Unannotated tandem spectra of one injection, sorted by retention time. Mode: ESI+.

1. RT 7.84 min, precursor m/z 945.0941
m/z 179.001|2.71; 188.064|3.86; 206.998|3.81; 220.103|3.06; 238.037|5.26; 241.072|4.01; 313.269|3.76; 321.063|3.16; 389.108|5.22; 391.106|3.76; 406.147|2.91; 425.085|3.01; 425.228|2.86; 427.081|3.96; 447.068|100.00; 448.073|27.93; 449.066|55.03; 450.067|12.59; 451.059|7.27; 452.061|5.36; 483.043|87.89; 484.049|22.12; 485.043|84.91; 486.042|17.55; 487.038|21.72; 488.036|4.97; 489.031|3.86; 640.208|3.41.

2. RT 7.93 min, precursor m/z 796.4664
m/z 128.112|6.52; 148.086|5.81; 182.060|4.47; 182.110|3.84; 278.160|15.91; 279.158|9.03; 313.276|7.60; 375.249|9.38; 414.849|5.99; 427.240|24.94; 428.241|7.86; 429.239|5.63; 452.224|4.20; 454.191|4.11; 455.236|46.19; 456.239|10.99; 457.234|5.63; 496.302|3.93; 497.308|4.56; 540.285|20.29; 541.285|11.88; 542.291|4.56; 549.470|5.18; 667.385|100.00; 668.386|41.46; 669.387|11.44; 671.411|4.20; 750.712|5.72.

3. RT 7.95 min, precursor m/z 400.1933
m/z 121.065|7.62; 129.070|8.51; 130.084|4.91; 133.068|6.01; 145.105|4.91; 147.112|10.12; 169.082|5.71; 178.032|5.81; 180.045|12.83; 194.066|5.71; 208.077|6.01; 236.113|6.01; 242.060|5.31; 250.125|7.31; 271.150|6.31; 272.155|8.92; 301.146|8.92; 334.194|10.52; 335.210|6.11; 350.159|23.14; 351.161|9.12; 351.201|8.62; 352.171|8.92; 368.166|9.02; 369.165|10.92; 378.280|6.31; 398.211|7.62; 400.195|100.00.

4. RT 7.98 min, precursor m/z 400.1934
m/z 100.111|7.04; 105.032|6.63; 122.073|8.56; 144.983|8.29; 154.030|11.74; 154.065|8.42; 157.099|11.60; 182.067|7.87; 207.119|6.08; 209.070|6.90; 237.065|8.56; 244.076|6.77; 250.123|16.30; 254.054|7.73; 271.153|9.39; 322.167|7.32; 334.191|7.46; 335.172|6.22; 336.839|8.98; 350.104|8.15; 350.157|24.87; 351.161|9.53; 352.181|9.53; 358.704|8.29; 368.167|14.78; 384.202|7.60; 397.343|10.36; 400.193|100.00.

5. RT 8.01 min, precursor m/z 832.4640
m/z 163.070|2.56; 229.071|2.60; 309.220|22.03; 310.218|3.05; 313.274|2.56; 355.198|2.60; 369.240|73.29; 370.147|2.65; 370.243|16.78; 371.237|2.51; 371.294|2.15; 411.163|3.01; 424.183|2.06; 429.211|2.60; 429.261|100.00; 430.264|31.13; 431.273|3.72; 445.252|2.15; 446.244|2.74; 507.256|2.78; 563.266|7.76; 564.269|2.38; 565.256|3.27; 678.328|4.53; 678.404|2.02; 679.325|3.05; 680.324|2.83; 832.467|34.81.

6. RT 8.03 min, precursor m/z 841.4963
m/z 116.071|17.27; 130.087|48.59; 156.102|31.93; 182.063|22.08; 199.145|31.12; 252.139|23.90; 257.189|16.06; 264.120|26.31; 270.106|15.67; 270.208|36.95; 313.270|27.92; 331.145|38.36; 333.156|16.06; 359.145|43.57; 370.240|26.10; 371.246|15.46; 397.305|35.35; 398.312|18.07; 411.319|19.28; 429.265|35.76; 430.264|27.51; 431.269|27.70; 444.190|70.08; 482.358|20.69; 495.267|16.26; 557.282|19.07; 584.306|21.08; 841.493|100.00.

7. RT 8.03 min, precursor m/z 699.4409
m/z 293.136|7.64; 293.172|31.13; 309.218|8.67; 310.218|5.13; 314.269|9.92; 369.238|72.51; 370.243|28.96; 371.254|8.44; 429.261|100.00; 430.262|34.42; 431.263|8.09; 627.277|10.38; 697.401|10.60; 697.444|15.73.

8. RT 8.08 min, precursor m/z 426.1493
m/z 112.022|7.18; 133.105|7.58; 140.055|13.70; 143.064|11.57; 183.043|5.05; 187.147|5.18; 189.069|8.51; 192.008|11.30; 219.089|8.11; 257.186|7.84; 269.235|5.98; 309.219|55.47; 310.221|17.96; 313.270|11.30; 327.189|9.17; 363.246|8.25; 369.242|100.00; 370.239|19.41; 388.216|9.70; 406.306|7.71; 411.310|6.52; 423.185|5.32; 424.192|24.73; 426.147|17.82.

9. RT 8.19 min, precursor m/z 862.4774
m/z 127.074|6.27; 313.270|9.82; 362.133|6.17; 411.315|3.85; 415.332|5.77; 504.335|4.25; 541.298|5.26; 579.266|15.89; 580.263|8.00; 596.748|5.87; 634.302|4.45; 708.335|38.26; 709.342|14.37; 711.340|7.49; 750.480|5.57; 856.427|4.76; 858.525|5.47; 860.432|8.00; 860.484|5.47; 860.533|3.95; 862.478|100.00.

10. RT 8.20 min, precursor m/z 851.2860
m/z 100.111|6.24; 128.107|16.48; 130.086|29.08; 155.143|7.16; 156.102|31.76; 182.061|20.72; 182.119|15.41; 213.161|11.67; 257.187|27.00; 284.221|56.54; 285.227|8.70; 331.146|18.32; 332.153|7.51; 359.143|45.51; 360.145|10.36; 411.321|82.81; 412.325|21.11; 444.197|100.00; 445.196|11.36; 495.264|10.71; 496.375|8.94; 513.278|13.78; 571.292|24.38; 572.294|6.85; 598.325|11.32; 848.464|7.51; 849.456|6.97; 851.279|7.59.

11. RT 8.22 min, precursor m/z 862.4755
m/z 156.098|2.94; 203.163|3.99; 257.183|6.51; 284.226|3.22; 313.269|5.18; 314.280|5.59; 412.329|2.73; 433.175|4.54; 447.188|3.50; 467.335|4.06; 470.167|5.66; 497.300|6.71; 541.296|2.66; 579.256|11.47; 580.263|9.51; 597.270|5.04; 708.342|26.71; 709.341|20.76; 710.346|2.94; 734.377|2.66; 806.475|4.13; 859.504|5.73; 860.509|6.02; 862.475|100.00.

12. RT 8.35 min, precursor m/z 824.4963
m/z 100.114|14.64; 128.106|12.46; 130.087|23.30; 156.100|24.12; 182.062|13.28; 182.114|9.35; 213.159|17.48; 257.179|21.14; 284.223|25.88; 285.222|19.79; 301.138|15.04; 313.271|13.82; 329.132|30.22; 342.243|10.16; 359.143|9.48; 411.320|62.35; 412.323|20.73; 414.182|40.23; 415.186|14.23; 416.180|9.48; 465.256|13.15; 483.272|27.10; 496.376|18.70; 541.285|20.59; 550.324|10.43; 568.329|11.38; 807.514|10.16; 824.495|100.00.

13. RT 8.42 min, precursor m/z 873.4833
m/z 156.098|24.44; 183.156|29.44; 211.145|85.01; 212.144|27.78; 255.209|43.33; 313.269|79.98; 357.191|24.44; 369.661|58.89; 370.172|24.44; 379.183|34.45; 412.318|27.22; 442.211|25.56; 446.727|60.01; 448.726|27.22; 458.546|37.77; 514.282|27.78; 593.268|83.89; 673.419|25.56; 694.411|24.44; 722.362|100.00; 723.354|31.10; 728.305|27.22; 840.508|30.57; 841.495|27.22; 852.490|42.77; 870.512|79.98; 871.504|51.12; 873.482|51.66.

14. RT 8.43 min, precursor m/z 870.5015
m/z 156.100|32.50; 191.173|24.89; 211.145|44.31; 239.235|36.28; 257.186|48.95; 284.220|44.73; 313.267|31.23; 378.669|45.58; 379.177|59.08; 412.162|32.50; 444.198|89.45; 466.239|24.89; 484.191|29.54; 501.209|26.17; 527.252|34.18; 537.252|29.13; 548.296|35.01; 593.277|62.89; 596.326|25.73; 668.867|26.17; 722.355|100.00; 840.481|45.14; 841.494|40.09; 852.490|52.73; 853.494|43.46; 861.257|26.59; 866.479|29.54; 870.496|35.01.

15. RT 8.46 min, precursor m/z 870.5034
m/z 156.101|29.91; 157.101|30.42; 187.091|25.27; 200.070|25.78; 257.178|36.60; 313.275|41.24; 314.281|32.47; 351.147|31.45; 359.139|57.23; 369.661|51.03; 370.166|24.23; 378.667|50.54; 379.165|46.90; 379.668|40.21; 411.319|46.39; 412.167|34.55; 426.298|29.91; 444.208|48.97; 446.729|29.37; 453.682|29.91; 484.189|37.11; 593.277|100.00; 722.357|96.39; 738.352|27.83; 756.364|25.27; 852.480|24.74; 868.492|31.45; 870.509|41.24.

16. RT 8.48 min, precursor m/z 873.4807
m/z 211.142|29.03; 313.270|59.67; 314.275|31.18; 359.149|25.27; 369.661|47.31; 370.160|32.25; 378.667|67.72; 380.663|26.88; 381.179|30.64; 411.321|23.12; 444.185|23.66; 446.727|46.24; 447.235|51.07; 571.293|30.64; 593.285|58.59; 594.277|51.61; 633.077|25.81; 697.798|32.25; 722.355|79.59; 723.348|39.79; 724.350|29.57; 758.372|30.64; 767.448|30.64; 870.487|33.33; 871.406|22.58; 871.459|32.79; 871.507|23.66; 873.488|100.00.

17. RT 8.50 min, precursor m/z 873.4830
m/z 305.130|51.82; 313.270|100.00; 369.665|46.37; 377.154|68.18; 378.667|98.21; 379.672|40.00; 399.133|35.45; 444.205|47.29; 445.197|53.65; 446.727|51.82; 447.247|50.92; 571.282|47.29; 593.275|42.74; 594.272|34.56; 695.416|34.56; 722.353|96.37; 723.353|57.28; 724.360|55.45; 738.320|37.27; 854.477|42.74; 870.485|46.37; 871.241|36.37; 871.521|74.54; 873.479|97.31.

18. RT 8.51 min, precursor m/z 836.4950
m/z 100.112|14.56; 130.085|45.31; 137.132|28.47; 150.041|21.36; 182.065|16.19; 208.074|13.27; 215.142|15.21; 284.222|66.65; 285.224|19.09; 295.190|19.09; 313.274|20.72; 314.284|15.21; 331.148|65.67; 332.154|13.59; 359.143|82.52; 370.163|18.44; 391.259|22.66; 427.774|20.39; 444.187|100.00; 445.195|29.13; 483.356|16.83; 485.275|14.56; 495.265|22.66; 514.278|18.44; 557.282|58.89; 558.283|24.91; 598.324|22.66; 836.498|74.41.

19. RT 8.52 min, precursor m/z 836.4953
m/z 100.110|21.31; 130.088|61.47; 176.082|13.94; 182.061|39.36; 199.143|17.21; 229.119|14.34; 284.220|48.14; 313.272|20.08; 318.192|14.34; 331.149|54.93; 357.154|15.37; 359.143|100.00; 360.150|15.58; 389.161|19.06; 411.314|14.34; 430.178|25.20; 444.192|88.72; 482.351|14.76; 485.288|19.26; 495.268|45.09; 496.271|17.63; 513.273|31.57; 557.281|26.03; 558.278|26.86; 568.310|15.16; 580.318|19.06; 598.347|27.66; 834.461|15.58.

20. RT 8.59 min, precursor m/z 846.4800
m/z 294.721|1.37; 329.136|1.92; 369.118|1.13; 382.152|4.57; 383.154|1.56; 395.175|1.23; 414.185|3.43; 415.191|1.11; 418.036|1.09; 436.167|1.74; 454.169|1.44; 455.189|1.13; 507.238|2.46; 508.249|1.62; 559.306|1.39; 563.268|11.40; 564.271|6.67; 581.273|1.42; 627.096|1.14; 692.344|9.76; 693.349|4.34; 694.349|2.20; 808.006|1.55; 842.493|2.04; 842.573|1.14; 843.498|1.13; 844.726|1.83; 846.480|100.00.

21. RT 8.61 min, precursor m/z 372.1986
m/z 103.053|4.27; 105.072|4.96; 117.071|5.66; 131.086|10.27; 145.102|5.21; 152.015|4.37; 154.028|5.36; 166.035|4.42; 168.050|4.76; 180.047|4.32; 192.076|4.17; 193.053|4.22; 198.055|8.24; 208.078|13.00; 209.084|4.07; 214.064|5.16; 220.114|4.81; 222.095|12.66; 226.091|6.20; 236.112|4.32; 240.081|4.61; 241.056|4.37; 250.126|4.07; 336.177|9.38; 337.177|4.52; 354.185|31.23; 355.191|8.73; 372.198|100.00.

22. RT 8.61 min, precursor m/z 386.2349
m/z 114.002|5.92; 126.001|3.81; 128.017|7.49; 140.016|4.90; 141.997|13.13; 142.919|4.08; 153.064|4.83; 153.999|3.68; 156.009|13.07; 156.076|4.15; 178.031|10.14; 178.065|6.13; 188.054|8.10; 194.067|5.72; 206.061|3.68; 224.115|4.22; 290.156|3.74; 308.195|4.56; 318.184|8.64; 319.186|5.65; 330.757|3.88; 336.198|15.93; 337.209|5.04; 347.189|4.36; 350.222|7.49; 368.224|13.89; 370.229|5.31; 386.236|100.00.

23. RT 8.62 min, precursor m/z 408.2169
m/z 124.054|7.98; 134.098|9.17; 137.135|5.05; 164.130|8.51; 188.055|12.37; 219.094|7.98; 309.202|8.11; 400.162|5.58; 405.375|7.58; 406.237|5.32; 408.217|100.00.

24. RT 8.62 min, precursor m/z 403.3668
m/z 98.108|6.55; 105.069|14.62; 112.012|6.44; 139.004|7.31; 151.069|5.13; 157.104|7.21; 163.124|7.86; 188.057|6.11; 219.095|9.50; 258.137|6.66; 289.825|6.88; 307.227|5.02; 347.704|6.77; 357.329|15.61; 358.258|5.13; 403.367|100.00.

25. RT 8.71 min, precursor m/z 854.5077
m/z 128.106|25.15; 130.086|29.00; 135.080|13.28; 137.131|15.86; 156.100|47.00; 182.063|15.71; 231.167|12.85; 257.187|16.14; 270.113|12.72; 284.220|43.14; 313.273|29.00; 331.145|26.29; 332.152|12.57; 359.140|30.71; 370.215|15.71; 389.149|14.43; 408.218|60.84; 409.218|18.43; 411.321|67.58; 444.192|46.85; 445.194|16.28; 464.186|15.28; 513.271|14.00; 571.289|13.71; 817.316|15.00; 852.284|16.14; 852.487|20.00; 854.507|100.00.

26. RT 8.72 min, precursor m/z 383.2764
m/z 114.002|16.00; 126.002|28.37; 139.114|22.91; 140.014|24.73; 149.131|15.27; 153.992|15.27; 156.008|26.90; 168.011|16.00; 178.063|20.73; 178.975|25.46; 180.046|30.18; 188.056|15.27; 192.045|29.81; 194.060|24.00; 194.120|18.54; 219.102|39.65; 220.079|29.10; 273.020|20.36; 310.328|21.81; 318.187|34.91; 336.201|51.27; 352.171|16.72; 354.204|20.36; 364.227|16.72; 368.226|52.00; 369.226|29.44; 381.151|22.91; 383.276|100.00.

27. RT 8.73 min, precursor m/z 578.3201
m/z 97.063|14.11; 130.163|14.36; 148.083|14.11; 220.128|28.71; 232.138|10.64; 283.120|14.36; 318.190|11.88; 333.219|11.14; 380.193|16.59; 397.344|9.90; 407.220|10.39; 409.218|11.39; 421.244|35.89; 435.301|14.11; 465.225|11.88; 493.267|34.91; 494.262|12.87; 494.972|14.11; 495.269|12.62; 507.281|13.12; 508.267|14.86; 535.279|10.89; 536.278|9.90; 553.279|20.30; 575.363|12.38; 578.320|100.00.

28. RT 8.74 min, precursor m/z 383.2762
m/z 109.098|40.14; 113.999|23.94; 128.021|33.11; 134.098|30.98; 140.016|15.49; 149.137|23.24; 156.009|30.64; 160.010|16.91; 164.051|14.44; 166.031|15.84; 178.036|17.60; 194.122|17.96; 206.068|22.53; 208.075|17.96; 219.096|24.29; 221.078|15.84; 275.159|20.42; 276.144|21.48; 280.133|25.34; 318.194|32.40; 319.189|23.24; 336.197|51.42; 350.217|30.64; 355.168|20.07; 364.231|38.38; 365.238|17.25; 368.224|100.00; 383.276|40.50.

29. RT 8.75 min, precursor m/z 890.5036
m/z 99.048|4.82; 182.116|6.74; 257.185|5.94; 257.996|4.98; 261.156|4.74; 313.272|6.51; 412.317|4.90; 426.188|5.78; 440.257|4.66; 460.176|5.06; 518.357|5.14; 607.287|20.48; 608.292|6.35; 609.268|10.60; 613.351|5.54; 640.388|5.06; 736.367|15.50; 738.339|9.88; 739.355|5.86; 740.365|5.86; 777.489|5.06; 831.492|5.86; 832.487|5.46; 886.504|8.44; 887.496|8.51; 888.443|4.98; 888.494|7.63; 890.503|100.00.

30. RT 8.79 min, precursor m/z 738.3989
m/z 229.058|2.19; 271.088|4.68; 341.176|2.23; 343.203|2.45; 351.160|2.19; 353.167|2.58; 408.217|100.00; 409.220|20.80; 410.215|10.31; 411.222|2.84.

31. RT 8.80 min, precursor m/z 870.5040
m/z 128.109|29.59; 130.084|29.17; 156.104|29.03; 182.117|21.18; 200.075|12.48; 215.135|11.92; 250.163|11.92; 257.185|34.91; 282.207|15.71; 284.223|36.18; 313.269|17.53; 331.149|14.44; 347.147|13.33; 359.142|13.60; 375.133|16.55; 408.217|13.60; 411.327|34.08; 414.226|13.05; 460.188|36.04; 461.187|11.92; 486.281|12.77; 529.269|11.78; 530.277|14.59; 587.287|29.44; 852.489|31.57; 853.492|16.83; 868.515|29.44; 870.505|100.00.

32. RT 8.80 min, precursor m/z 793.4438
m/z 124.054|5.07; 188.051|3.45; 313.278|10.82; 342.315|4.37; 404.222|2.92; 407.156|3.53; 408.217|100.00; 409.221|31.93; 409.269|3.61; 410.220|13.35; 413.267|4.61; 462.264|3.38; 467.285|3.53; 471.269|3.53; 504.229|3.92; 535.261|3.07; 536.247|3.68; 575.238|4.68; 638.814|4.83; 715.370|5.37; 789.326|6.83; 790.322|4.91; 791.348|4.99.

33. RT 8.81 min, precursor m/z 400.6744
m/z 105.068|9.75; 105.102|6.65; 134.096|100.00; 135.099|13.85; 141.061|9.53; 145.101|11.31; 157.103|8.09; 163.060|6.98; 165.069|8.20; 177.091|9.31; 179.085|6.65; 188.053|45.78; 189.054|8.54; 190.102|6.98; 193.067|6.54; 195.106|10.09; 196.119|11.42; 211.988|6.65; 219.095|77.05; 220.098|19.74; 221.096|9.98; 293.126|6.76; 313.701|6.65; 316.305|6.65; 341.708|6.65; 357.327|9.98; 361.213|6.87; 400.674|15.08.

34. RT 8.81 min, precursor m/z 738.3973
m/z 269.163|4.10; 271.092|6.45; 314.195|3.66; 321.177|4.62; 353.170|3.74; 364.817|5.05; 406.194|3.31; 407.231|4.18; 408.219|100.00; 408.289|3.92; 409.220|22.30; 410.218|9.32; 411.207|4.62; 434.057|5.05; 495.331|3.57; 497.331|3.57; 539.241|5.14; 555.210|5.14; 594.362|5.14; 735.472|6.88.

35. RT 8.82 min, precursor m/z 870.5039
m/z 100.112|11.43; 121.062|11.15; 130.085|46.80; 137.132|15.50; 156.102|24.32; 182.116|23.16; 198.060|12.40; 213.163|11.43; 257.185|23.55; 284.223|22.67; 313.278|9.59; 347.152|27.12; 359.142|23.55; 375.136|11.72; 411.320|30.03; 412.328|12.70; 444.189|15.21; 460.189|50.20; 461.190|12.60; 483.265|11.82; 511.263|12.99; 529.269|12.30; 587.283|25.78; 614.324|21.41; 852.490|13.66; 853.485|11.24; 868.523|27.61; 870.504|100.00.

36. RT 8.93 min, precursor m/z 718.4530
m/z 100.112|21.19; 213.196|13.93; 247.176|8.71; 252.133|10.88; 275.173|100.00; 276.179|9.14; 304.165|8.27; 313.265|6.38; 353.174|17.71; 354.172|9.29; 354.279|7.11; 388.237|9.29; 389.260|6.38; 390.201|9.14; 406.200|8.13; 457.290|6.24; 501.340|7.69; 543.356|9.44; 571.386|21.19; 572.389|14.07; 580.684|8.86; 585.837|9.00; 681.341|8.42; 700.200|9.58; 715.509|5.66; 716.346|5.51; 718.455|15.38.

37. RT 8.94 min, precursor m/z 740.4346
m/z 209.094|6.91; 275.176|9.94; 315.189|6.67; 326.172|7.15; 343.150|7.03; 353.171|16.37; 358.293|7.15; 382.245|7.88; 406.210|11.64; 407.204|7.64; 407.238|5.70; 408.217|13.82; 409.255|7.76; 409.309|5.82; 410.228|6.30; 410.260|8.36; 413.280|10.67; 443.276|7.64; 495.332|26.42; 496.328|17.94; 497.321|8.97; 563.384|6.91; 587.798|7.03; 593.369|19.64; 594.357|7.03; 595.399|10.06; 738.368|6.79; 740.434|100.00.

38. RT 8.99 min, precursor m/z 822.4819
m/z 100.113|8.56; 128.103|8.40; 156.100|16.88; 182.114|11.04; 194.071|5.60; 199.149|6.64; 201.118|5.28; 243.172|10.72; 262.099|7.20; 270.108|6.56; 290.199|7.36; 313.269|19.84; 314.277|5.60; 316.125|5.28; 318.187|8.32; 355.169|5.20; 389.149|6.48; 467.272|11.60; 468.277|6.64; 493.316|7.68; 495.274|20.00; 580.315|14.48; 610.336|6.08; 695.369|5.20; 737.436|5.76; 787.345|5.76; 819.470|6.08; 822.486|100.00.

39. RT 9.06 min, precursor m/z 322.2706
m/z 283.723|6.09; 305.748|6.62; 320.221|4.17; 322.271|100.00.

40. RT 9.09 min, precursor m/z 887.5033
m/z 94.079|6.23; 113.012|6.23; 134.093|6.67; 215.143|4.70; 252.141|6.12; 293.165|5.68; 313.273|7.54; 314.276|4.59; 333.142|5.47; 337.205|4.59; 341.301|6.77; 357.120|6.45; 406.197|8.31; 411.330|8.64; 415.189|5.14; 460.239|4.59; 461.248|7.98; 466.185|5.47; 486.261|6.88; 552.335|7.10; 593.366|16.94; 607.253|7.21; 671.389|8.09; 705.355|7.98; 761.381|10.60; 869.491|9.18; 884.505|11.69; 887.502|100.00.

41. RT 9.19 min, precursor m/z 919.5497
m/z 313.268|17.14; 450.701|26.12; 552.842|23.67; 625.245|21.63; 639.300|15.92; 678.033|17.14; 679.425|15.52; 789.402|22.05; 823.284|18.37; 892.499|25.32; 906.465|16.74; 916.548|18.37; 919.550|100.00.

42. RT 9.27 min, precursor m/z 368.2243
m/z 52.948|5.29; 98.007|4.33; 105.072|3.90; 112.026|4.77; 123.117|6.32; 126.002|10.05; 128.016|4.77; 135.116|3.81; 140.015|29.37; 145.100|3.73; 160.019|6.15; 161.134|4.77; 168.010|68.65; 169.008|9.27; 170.024|7.71; 180.041|7.28; 184.042|10.31; 196.043|13.34; 266.158|4.94; 296.127|5.03; 310.164|3.73; 318.188|6.76; 329.220|6.15; 336.199|30.66; 337.205|14.38; 347.776|4.59; 352.225|3.99; 368.227|100.00.

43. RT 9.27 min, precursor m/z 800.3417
m/z 133.102|10.76; 134.097|11.16; 135.116|12.47; 139.077|12.87; 140.052|25.85; 215.084|11.42; 217.114|11.02; 219.095|15.61; 229.120|11.94; 231.119|11.81; 231.156|11.94; 237.167|11.42; 339.236|15.09; 371.254|13.12; 422.234|16.14; 423.239|12.47; 429.254|11.02; 433.193|11.68; 478.284|12.47; 510.301|31.88; 546.281|39.89; 547.287|19.03; 548.269|20.21; 764.366|100.00; 765.368|45.68; 766.369|40.43; 767.379|35.69; 800.340|65.33.

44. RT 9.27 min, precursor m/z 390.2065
m/z 105.068|5.57; 131.084|8.77; 134.097|6.76; 135.100|5.57; 149.022|5.33; 173.030|5.33; 188.053|12.56; 189.062|8.06; 277.167|5.09; 390.206|100.00.

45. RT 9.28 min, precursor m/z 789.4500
m/z 184.067|7.09; 185.132|5.89; 188.051|4.79; 219.091|6.90; 313.267|9.11; 392.188|5.24; 422.047|5.80; 422.231|100.00; 423.234|14.90; 423.306|4.79; 424.231|8.47; 425.227|5.33; 427.250|4.32; 438.225|6.81; 496.290|4.42; 502.239|6.53; 587.790|5.52; 595.381|7.09; 596.365|6.35; 610.431|4.51; 675.329|5.06; 676.345|4.60; 750.351|4.23; 751.345|5.52; 753.439|4.60; 786.485|6.16; 787.390|11.04; 787.476|12.24.

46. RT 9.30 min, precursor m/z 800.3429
m/z 134.094|13.70; 140.052|32.67; 149.043|13.55; 151.077|11.70; 177.089|15.69; 184.070|11.27; 185.131|11.84; 196.120|11.84; 219.094|21.55; 275.109|11.13; 311.188|11.41; 329.162|11.13; 330.202|13.40; 367.138|11.27; 372.245|13.12; 406.214|12.55; 429.248|13.12; 510.303|35.82; 546.278|34.96; 547.288|18.26; 547.412|13.98; 548.275|28.54; 549.277|14.12; 764.364|100.00; 765.370|57.32; 766.367|24.68; 767.365|26.95; 800.341|62.35.

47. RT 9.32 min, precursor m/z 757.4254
m/z 161.112|3.30; 252.133|4.32; 313.266|2.86; 334.248|3.15; 365.171|2.86; 367.189|2.93; 390.207|100.00; 391.212|20.29; 391.275|3.59; 392.207|8.28; 393.207|4.47; 405.268|3.15; 408.218|10.69; 423.239|3.96; 426.146|3.00; 465.207|5.42; 553.749|4.47; 698.287|4.17; 754.548|4.91.

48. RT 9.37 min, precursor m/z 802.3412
m/z 134.096|14.65; 135.114|9.66; 140.052|28.64; 161.129|10.66; 169.099|13.99; 171.117|9.99; 187.149|9.66; 197.140|13.10; 199.051|13.99; 219.096|19.64; 221.106|11.54; 275.107|12.88; 281.153|11.54; 313.278|11.54; 433.197|14.65; 434.203|10.99; 510.297|16.32; 514.251|13.32; 546.279|27.20; 547.288|22.64; 548.276|17.76; 764.364|100.00; 765.370|38.28; 766.366|52.73; 767.366|23.65; 768.372|9.77; 800.344|43.73; 802.345|47.61.

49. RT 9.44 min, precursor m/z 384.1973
m/z 109.961|8.07; 114.000|10.36; 121.099|7.67; 123.119|7.94; 131.085|22.20; 134.096|10.10; 135.116|7.40; 155.086|12.92; 168.086|7.54; 172.041|9.42; 184.045|11.44; 188.993|7.94; 198.061|12.25; 208.081|32.57; 209.092|8.21; 211.064|7.40; 222.091|7.40; 226.091|13.60; 227.076|7.81; 234.105|7.67; 238.076|10.36; 240.101|11.04; 261.121|8.07; 325.042|8.34; 341.260|8.21; 352.171|16.42; 354.195|7.94; 384.197|100.00.

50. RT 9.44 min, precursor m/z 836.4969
m/z 100.112|10.56; 128.105|15.01; 156.101|21.37; 182.118|13.78; 215.139|7.76; 250.161|8.47; 257.182|9.60; 258.183|7.51; 270.111|8.73; 313.275|12.04; 316.121|8.47; 318.188|11.78; 355.164|6.11; 389.150|6.20; 390.212|9.08; 454.271|7.68; 467.291|15.44; 468.273|13.61; 474.226|6.20; 495.266|22.60; 496.271|7.24; 536.340|10.47; 580.322|12.04; 581.322|14.39; 624.340|7.59; 832.500|7.07; 834.544|8.55; 836.498|100.00.

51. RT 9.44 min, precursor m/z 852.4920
m/z 100.115|7.31; 102.052|7.19; 130.087|8.87; 156.101|36.40; 182.112|12.02; 213.161|15.50; 236.125|10.11; 257.186|12.36; 258.194|8.09; 264.125|9.78; 265.131|9.22; 284.212|8.76; 334.180|21.46; 336.174|6.85; 390.198|11.91; 404.981|7.42; 467.400|7.31; 483.268|18.31; 485.273|12.47; 511.261|21.35; 512.261|6.85; 552.332|6.85; 596.314|35.40; 597.321|16.86; 723.407|8.31; 729.399|7.64; 850.493|14.38; 852.494|100.00.

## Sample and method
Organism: Cyanobacteria
Acquired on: maXis
Preparation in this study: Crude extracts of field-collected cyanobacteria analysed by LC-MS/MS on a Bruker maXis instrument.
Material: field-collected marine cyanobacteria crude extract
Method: maXis LC-MS/MS
Data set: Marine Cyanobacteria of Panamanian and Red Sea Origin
